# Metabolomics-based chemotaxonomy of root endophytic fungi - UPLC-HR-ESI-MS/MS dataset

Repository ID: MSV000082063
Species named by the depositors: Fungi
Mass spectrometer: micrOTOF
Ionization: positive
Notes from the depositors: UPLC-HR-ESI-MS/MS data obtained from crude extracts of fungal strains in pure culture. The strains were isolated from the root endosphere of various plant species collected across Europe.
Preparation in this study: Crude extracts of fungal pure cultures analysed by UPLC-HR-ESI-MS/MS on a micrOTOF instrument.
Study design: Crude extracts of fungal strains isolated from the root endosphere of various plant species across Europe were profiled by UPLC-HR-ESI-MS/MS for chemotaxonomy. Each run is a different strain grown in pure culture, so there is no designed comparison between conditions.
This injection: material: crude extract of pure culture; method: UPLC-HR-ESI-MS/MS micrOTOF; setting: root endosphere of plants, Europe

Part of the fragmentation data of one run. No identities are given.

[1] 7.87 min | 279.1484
100.0208[25], 100.0271[17], 107.0440[39], 121.0564[19], 127.1045[18]
147.0405[17], 161.0514[21], 171.0509[47], 179.0582[23], 182.9716[19]
189.0520[100], 189.1131[19], 212.9839[22], 219.1074[20]

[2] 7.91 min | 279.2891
102.0187[34], 111.0428[59], 125.0934[36], 126.9327[73], 133.0947[66]
143.0632[50], 149.9737[64], 161.0917[45], 164.1449[57], 171.0343[48]
189.0432[100], 189.0782[66], 217.0535[50], 275.2403[43]

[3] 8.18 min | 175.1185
96.8890[57], 96.8953[87], 96.9015[52], 116.0571[78], 116.0640[100]
116.0708[52]

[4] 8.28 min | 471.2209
142.0774[24], 160.0455[20], 180.0710[40], 182.0793[25], 195.0986[100]
196.0845[68], 199.0750[23], 217.0722[31], 235.0879[38], 241.0653[21]
366.1430[20], 411.6753[65], 411.7526[44], 471.2212[28]

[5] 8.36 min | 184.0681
95.0475[13], 95.0537[13], 102.1278[100], 108.0451[22], 116.9757[15]
127.9651[18], 130.9421[11], 144.0982[14]

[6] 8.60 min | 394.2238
96.0345[34], 96.0407[31], 109.1039[84], 125.0223[31], 147.1021[51]
173.0919[31], 195.0986[46], 201.1503[43], 202.1694[59], 205.1149[50]
228.1387[34], 240.1097[40], 240.1393[39], 240.1688[100]

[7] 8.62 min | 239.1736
102.1278[26], 115.0536[40], 117.0650[41], 121.0564[34], 128.0585[26]
129.0667[100], 130.0715[24], 131.0439[33], 135.0803[26], 146.0641[29]
158.0671[42], 159.0748[25], 161.0513[30], 175.0611[25]

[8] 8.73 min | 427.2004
119.0801[21], 119.0870[21], 125.0934[30], 125.1005[25], 195.0808[46]
195.0897[95], 195.0986[100], 195.1075[53], 195.1163[21], 237.0101[21]
314.6921[30], 411.6753[48], 411.7268[29], 411.7526[56]

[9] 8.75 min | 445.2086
115.0604[34], 115.0672[61], 115.0740[49], 167.0954[37], 287.1030[41]
287.1137[68], 287.1245[55], 325.0280[34], 361.2861[32], 361.2982[64]
361.3102[59], 411.6753[100], 411.7268[31], 411.7526[41]

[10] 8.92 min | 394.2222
121.0983[57], 125.0223[51], 164.1449[54], 169.0963[53], 169.1045[61]
195.0897[86], 195.0986[88], 240.1393[55], 240.1491[57], 240.1589[71]
240.1688[92], 240.1786[100], 240.1885[64], 241.1737[66]

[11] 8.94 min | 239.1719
103.0540[74], 107.0440[68], 116.0503[46], 129.0666[79], 130.0787[47]
133.0581[64], 135.0803[53], 141.0648[56], 146.0718[51], 147.0713[53]
161.0513[100], 174.0625[61], 177.0498[60], 202.0611[76]

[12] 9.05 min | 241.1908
97.9672[52], 102.1021[53], 102.1085[100], 102.1149[93], 105.0688[57]
120.0871[64], 143.0936[60], 171.1173[98], 171.1256[88], 183.0919[57]
183.1005[66], 183.1091[59], 185.1169[74], 185.1256[67]
